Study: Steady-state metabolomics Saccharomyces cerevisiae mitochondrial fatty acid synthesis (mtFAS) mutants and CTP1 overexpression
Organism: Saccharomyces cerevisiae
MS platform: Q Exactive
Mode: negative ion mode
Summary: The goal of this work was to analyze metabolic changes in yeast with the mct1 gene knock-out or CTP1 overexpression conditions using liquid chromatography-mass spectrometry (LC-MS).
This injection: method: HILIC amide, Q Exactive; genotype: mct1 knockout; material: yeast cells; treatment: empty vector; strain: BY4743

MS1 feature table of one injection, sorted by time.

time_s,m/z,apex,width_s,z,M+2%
290,104.026,4.2e6,1,-,-
290,141.021,4.1e6,1,-,-
290,82.030,4.0e6,2,-,-
290,200.058,3.9e6,3,-,-
290,158.036,3.8e6,3,-,-
290,132.021,3.3e6,2,-,-
290,144.044,3.1e6,2,-,-
290,146.047,2.9e6,2,-,-
290,144.021,2.8e6,1,-,-
290,81.046,2.8e6,4,-,-
290,123.020,2.7e6,3,-,-
293,82.041,3.4e6,2,-,-
293,135.895,8.3e6,1,-,-
293,132.901,3.7e6,1,-,-
294,147.032,5.0e6,1,-,-
296,134.036,1.6e7,4,-,-
296,146.036,1.3e7,1,-,-
296,147.068,1.2e7,3,-,-
296,155.037,7.6e6,2,-,-
296,120.021,7.2e6,1,-,-
296,159.031,6.3e6,2,-,-
296,143.037,5.7e6,3,-,-
296,182.047,5.6e6,3,-,-
296,211.074,5.5e6,3,-,-
296,117.021,5.4e6,1,-,-
296,108.021,5.1e6,1,-,-
296,170.047,5.1e6,2,-,-
296,106.045,4.8e6,2,-,-
296,252.100,4.8e6,1,-,-
296,133.041,4.3e6,1,-,-
296,82.041,3.7e6,1,-,-
296,107.038,3.6e6,1,-,-
296,141.021,2.9e6,3,-,-
296,158.056,2.9e6,2,-,-
296,552.331,1.7e7,7,1,-
296,685.351,3.2e6,8,-,-
297,82.030,4.6e6,2,-,-
298,172.063,1.9e7,3,1,-
298,134.036,1.8e7,3,-,-
298,89.015,1.1e7,2,-,-
298,147.067,1.1e7,5,1,-
298,155.037,8.9e6,2,-,-
298,120.021,7.7e6,1,-,-
298,159.031,7.5e6,2,-,-
298,182.047,7.0e6,2,1,10
298,147.031,6.9e6,2,-,-
298,108.021,5.9e6,1,-,-
298,106.045,5.7e6,2,-,-
298,170.047,4.6e6,3,-,-
298,141.021,4.6e6,2,-,-
298,107.038,4.6e6,2,-,-
298,82.041,4.6e6,3,-,-
298,146.056,4.3e6,2,-,-
298,121.028,3.5e6,1,-,-
298,130.046,3.0e6,4,-,-
298,97.005,2.9e6,1,-,-
298,144.044,2.9e6,2,-,-
298,144.020,2.8e6,2,-,-
298,124.015,2.7e6,1,-,-
299,135.895,1.3e7,2,-,-
299,170.024,1.1e7,1,-,-
299,132.901,6.9e6,1,-,-
299,134.042,6.1e6,3,-,-
299,193.037,4.1e6,2,-,-
299,172.021,4.0e6,1,-,-
299,135.971,3.4e6,1,-,-
299,233.972,3.1e6,2,-,-
299,192.041,2.9e6,1,-,-
300,109.041,1.9e7,4,-,-
300,82.030,5.0e6,4,-,-
300,110.036,3.9e6,4,-,-
300,81.046,3.1e6,7,-,-
300,134.043,1.0e7,6,-,-
300,134.040,3.5e6,3,-,-
301,535.315,1.7e7,3,-,-
301,538.315,4.5e6,4,1,-
302,134.042,7.2e6,5,-,-
302,135.895,9.0e6,2,-,-
302,132.901,5.0e6,2,-,-
302,134.036,1.8e7,2,-,-
302,147.068,1.2e7,6,-,-
302,184.063,8.7e6,4,-,-
302,136.052,8.1e6,1,-,-
302,169.052,6.6e6,3,-,-
302,170.047,6.2e6,1,-,-
302,182.047,6.0e6,1,-,-
302,132.040,4.2e6,1,-,-
302,131.041,4.2e6,1,-,-
302,141.021,4.0e6,1,-,-
302,199.063,3.3e6,4,-,-
302,134.060,3.2e6,2,-,-
302,158.055,3.2e6,1,-,-
302,185.047,3.1e6,1,-,-
302,241.084,2.9e6,1,-,-
302,144.021,2.8e6,2,-,-
303,82.030,3.7e6,1,-,-
304,552.331,1.5e7,3,1,-
304,536.319,4.6e6,2,-,-
305,147.068,1.1e7,4,-,-
305,115.030,4.8e6,1,-,-
305,82.030,3.7e6,2,-,-
305,109.041,1.8e7,12,-,-
305,146.036,1.5e7,1,-,-
305,116.026,1.4e7,1,-,-
305,213.090,1.4e7,4,-,-
305,155.037,1.1e7,1,-,-
305,89.015,9.9e6,1,-,-
305,107.025,8.5e6,4,-,-
305,119.025,8.2e6,1,-,-
305,196.063,8.2e6,1,1,-
305,143.037,7.8e6,1,-,-
305,182.047,7.8e6,1,-,-
305,136.052,7.4e6,2,-,-
305,159.031,7.3e6,1,-,-
305,147.031,6.7e6,1,-,-
305,237.089,6.4e6,4,-,-
305,211.074,6.4e6,1,-,-
305,120.021,6.2e6,1,-,-
305,107.038,4.7e6,1,-,-
305,223.074,4.6e6,4,-,-
305,188.058,4.5e6,3,-,-
305,108.021,4.4e6,1,-,-
305,108.040,4.3e6,4,-,-
305,187.074,4.2e6,1,-,-
305,238.085,3.9e6,1,-,-
305,141.021,3.9e6,2,-,-
305,110.036,3.7e6,5,-,-
305,132.021,3.5e6,2,-,-
305,264.100,3.4e6,4,-,-
305,212.058,3.1e6,2,-,-
305,99.020,3.1e6,1,-,-
305,226.074,2.9e6,3,-,-
305,146.047,2.9e6,3,-,-
305,197.058,2.8e6,1,-,-
305,144.044,2.8e6,1,-,-
305,186.042,2.7e6,1,-,-
306,627.364,1.1e7,1,1,-
306,190.055,4.2e6,3,-,-
306,135.045,1.7e7,13,-,-
306,136.892,1.5e7,1,1,-
306,233.973,5.1e6,1,-,-
306,135.895,5.1e6,1,-,-
306,243.135,4.6e6,2,-,-
306,132.901,2.9e6,1,-,-
306,170.024,9.4e6,2,1,-
306,193.037,3.1e6,2,-,-
307,131.041,4.0e6,1,-,-
307,124.016,2.8e6,1,-,-
308,82.030,3.5e6,3,-,-
308,82.041,3.0e6,2,-,-
309,82.030,4.1e6,2,-,-
310,172.063,1.9e7,3,-,-
310,90.010,1.8e7,2,-,-
310,136.892,1.6e7,1,-,-
310,170.024,9.1e6,2,-,-
310,184.063,8.6e6,3,-,-
310,155.037,8.1e6,2,-,-
310,143.037,5.9e6,3,-,-
310,182.047,5.6e6,1,-,-
310,170.047,4.9e6,2,-,-
310,199.074,3.0e6,3,-,-
310,238.085,3.0e6,2,-,-
310,264.100,2.9e6,2,-,-
310,196.063,7.5e6,3,-,-
310,183.068,7.3e6,3,1,-
310,119.025,6.3e6,3,-,-
310,237.089,5.7e6,4,-,-
310,211.074,5.7e6,3,-,-
310,252.100,5.5e6,6,-,-
310,223.074,4.4e6,1,-,-
310,82.041,3.9e6,2,-,-
310,187.074,3.3e6,6,-,-
310,185.047,3.0e6,3,-,-
310,181.052,2.9e6,2,-,-
310,158.055,2.7e6,1,-,-
311,627.364,1.1e7,1,1,-
311,552.331,1.1e7,1,1,-
311,92.026,1.9e7,8,-,-
311,146.036,1.5e7,2,1,-
311,122.036,1.2e7,2,1,-
311,155.037,9.2e6,2,-,-
311,93.010,7.5e6,3,-,-
311,182.047,6.1e6,2,-,-
311,108.021,4.9e6,2,-,-
311,82.041,3.7e6,2,-,-
311,104.026,3.6e6,2,-,-
311,233.972,3.6e6,2,-,-
311,111.020,3.2e6,8,-,-
311,99.020,3.1e6,3,-,-
311,212.058,3.0e6,2,-,-
312,134.036,1.6e7,5,-,-
312,116.026,1.2e7,2,-,-
312,89.015,7.7e6,2,1,-
312,120.021,7.3e6,2,-,-
312,147.031,6.1e6,2,-,-
312,159.031,5.8e6,2,-,-
312,117.021,5.4e6,2,-,-
312,170.047,4.8e6,2,-,-
312,141.021,3.7e6,1,-,-
312,124.015,3.6e6,1,-,-
312,132.021,3.0e6,2,-,-
312,123.020,2.8e6,3,-,-
312,144.044,2.7e6,2,-,-
312,136.892,1.7e7,2,-,-
312,134.052,8.2e6,3,-,-
312,135.895,6.5e6,2,-,-
313,82.030,3.9e6,3,-,-
313,134.042,8.4e6,3,-,-
313,82.041,3.0e6,1,-,-
314,136.892,9.8e6,1,-,-
314,170.024,5.9e6,4,-,-
314,135.895,3.4e6,1,-,-
314,134.043,1.3e7,2,-,-
314,135.035,8.7e6,2,-,-
314,627.364,9.3e6,5,-,-
315,82.030,4.1e6,2,-,-
315,147.068,7.3e6,2,-,-
315,135.055,4.0e6,3,-,-
317,134.052,8.4e6,3,-,-
317,82.041,3.4e6,3,-,-
317,82.030,3.8e6,2,-,-
317,150.042,2.7e6,7,-,-
317,109.041,1.6e7,4,-,-
317,191.058,2.7e6,2,-,-
318,90.010,1.9e7,2,-,-
318,155.037,8.2e6,2,-,-
318,141.021,3.2e6,2,-,-
318,106.045,3.1e6,1,-,-
319,116.929,1.9e7,17,-,-
319,134.043,8.5e6,2,-,-
320,141.021,2.7e6,3,-,-
320,109.041,1.9e7,3,-,-
320,134.036,1.5e7,5,-,-
320,146.036,1.2e7,4,-,-
320,82.041,4.4e6,5,-,-
320,133.041,4.3e6,2,-,-
320,107.038,4.0e6,1,-,-
320,106.045,4.5e6,2,-,-
322,279.039,4.6e6,1,-,-
322,136.892,1.4e7,1,-,-
322,234.957,8.3e6,1,-,-
322,85.004,6.1e6,29,-,-
322,135.895,5.1e6,1,-,-
322,233.972,3.8e6,1,-,-
322,132.901,3.1e6,2,-,-
322,252.100,4.9e6,4,-,-
323,170.047,5.1e6,4,-,-
323,131.041,4.3e6,1,-,-
323,132.040,3.3e6,4,-,-
326,134.895,1.0e7,1,-,-
326,141.021,4.4e6,2,-,-
326,238.085,3.6e6,2,-,-
326,144.021,2.8e6,3,-,-
326,109.041,1.8e7,5,-,-
326,105.046,1.0e7,11,-,-
326,225.090,1.0e7,4,-,-
326,155.037,9.3e6,3,-,-
326,196.063,7.4e6,4,1,-
326,237.089,6.5e6,3,-,-
326,182.047,6.2e6,2,-,-
326,211.074,6.2e6,3,1,-
326,170.047,5.9e6,3,-,-
326,252.100,5.8e6,3,1,-
326,169.052,5.6e6,3,-,-
326,159.032,5.6e6,3,-,-
326,223.074,5.1e6,3,-,-
326,82.041,4.8e6,3,-,-
326,202.074,4.8e6,3,-,-
326,82.030,4.3e6,1,-,-
326,188.094,4.3e6,2,-,-
326,188.058,3.7e6,3,-,-
326,239.105,3.6e6,2,-,-
326,264.100,3.2e6,2,-,-
326,227.105,3.2e6,3,-,-
326,162.079,3.1e6,2,-,-
326,199.074,2.9e6,3,-,-
326,266.116,2.9e6,2,-,-
326,134.073,2.8e6,5,-,-
326,81.046,2.8e6,6,-,-
327,109.041,1.7e7,2,-,-
327,133.052,1.6e7,4,-,-
327,143.037,7.6e6,3,-,-
327,107.038,5.4e6,3,-,-
327,146.056,4.1e6,4,-,-
327,144.044,3.0e6,3,-,-
329,117.021,5.0e6,6,-,-
329,82.030,4.3e6,4,-,-
329,109.041,1.7e7,6,-,-
330,116.929,1.9e7,13,-,-
330,134.051,9.2e6,3,-,-
330,92.029,3.3e6,10,-,-
330,114.056,2.8e6,2,-,-
330,234.957,1.6e7,1,-,-
330,136.892,1.3e7,1,-,-
330,279.039,7.0e6,2,1,-
331,478.294,1.8e7,2,1,5
331,528.286,1.7e7,2,1,28
331,243.062,1.1e7,12,-,-
331,553.334,6.8e6,3,-,-
331,293.052,5.8e6,3,-,-
331,136.029,5.4e6,21,-,-
331,309.026,3.7e6,5,-,-
332,136.892,7.1e6,1,-,-
333,234.957,1.3e7,2,-,-
333,225.090,1.1e7,12,-,-
333,182.047,7.0e6,2,-,-
333,187.074,3.2e6,3,-,-
333,155.037,8.9e6,2,-,-
333,141.021,3.6e6,2,-,-
333,130.046,3.1e6,3,-,-
333,144.044,2.7e6,2,-,-
333,82.041,4.2e6,7,-,-
334,530.283,4.2e6,2,-,-
334,223.074,5.0e6,6,-,-
334,238.085,3.3e6,3,-,-
335,213.090,1.2e7,9,1,-
335,120.021,6.7e6,3,-,-
335,147.032,6.3e6,6,-,-
335,170.047,5.6e6,3,-,-
335,211.074,5.5e6,6,-,-
335,82.041,4.7e6,2,-,-
335,200.058,4.6e6,6,-,-
335,199.074,3.8e6,6,-,-
335,130.046,3.1e6,6,-,-
335,158.056,3.0e6,6,-,-
335,241.084,2.8e6,14,-,-
335,143.037,6.8e6,4,-,-
335,106.045,5.4e6,3,-,-
336,90.010,1.8e7,2,-,-
336,89.015,1.0e7,8,-,-
336,117.021,5.1e6,6,-,-
336,134.060,3.7e6,7,-,-
336,108.040,3.2e6,4,-,-
336,133.052,1.5e7,7,-,-
336,121.028,3.6e6,3,-,-
336,106.046,3.2e6,2,-,-
337,82.030,5.3e6,3,-,-
337,629.352,1.2e7,5,-,-
337,479.297,4.5e6,5,-,-
338,136.892,8.5e6,2,-,-
338,279.039,8.2e6,1,1,-
338,107.038,5.7e6,1,-,-
338,82.041,5.0e6,3,-,-
338,82.030,4.7e6,2,-,-
338,121.029,3.2e6,2,-,-
338,141.021,3.0e6,1,-,-
340,629.352,1.2e7,3,-,-
340,538.315,7.0e6,2,1,-
341,90.010,1.7e7,1,-,-
341,146.036,1.4e7,1,-,-
341,143.037,7.1e6,1,-,-
341,82.030,5.5e6,3,-,-
341,117.021,3.9e6,1,-,-
341,132.040,3.6e6,1,-,-
341,141.021,3.3e6,1,-,-
341,131.041,3.3e6,1,-,-
341,121.028,2.9e6,1,-,-
341,144.044,2.9e6,1,-,-
341,82.041,4.0e6,2,-,-
341,630.354,2.9e6,3,-,-
341,553.334,9.0e6,4,1,-
342,106.045,4.6e6,2,-,-
342,82.041,4.6e6,1,-,-
342,174.079,4.2e6,4,-,-
342,264.100,3.2e6,4,-,-
342,234.957,1.2e7,1,-,-
342,136.892,5.6e6,2,-,-
343,255.233,4.0e6,4,-,-
344,134.895,1.5e7,1,-,-
344,136.892,4.3e6,1,-,-
344,106.045,5.2e6,2,-,-
344,121.028,3.9e6,1,-,-
344,124.015,2.8e6,1,-,-
344,134.036,1.9e7,1,-,-
344,105.046,1.5e7,2,1,-
344,146.036,1.5e7,1,1,-
344,186.079,1.4e7,14,-,-
344,116.026,1.4e7,2,-,-
344,147.068,1.4e7,2,-,-
344,163.063,1.3e7,2,-,-
344,122.036,1.3e7,2,1,-
344,198.079,1.1e7,2,-,-
344,89.015,1.1e7,1,-,-
344,136.052,9.8e6,2,-,-
344,175.063,8.9e6,3,-,-
344,146.073,8.9e6,2,-,-
344,107.025,8.8e6,2,-,-
344,120.021,8.0e6,1,-,-
344,173.047,7.9e6,2,-,-
344,210.079,7.9e6,2,-,-
344,155.037,7.8e6,1,-,-
344,143.037,7.7e6,1,-,-
344,173.083,7.7e6,2,-,-
344,196.063,7.7e6,2,1,-
344,119.025,7.6e6,1,-,-
344,147.031,7.5e6,1,-,-
344,185.083,7.1e6,2,1,-
344,169.052,7.1e6,1,-,-
344,149.047,7.1e6,2,-,-
344,161.047,6.7e6,1,-,-
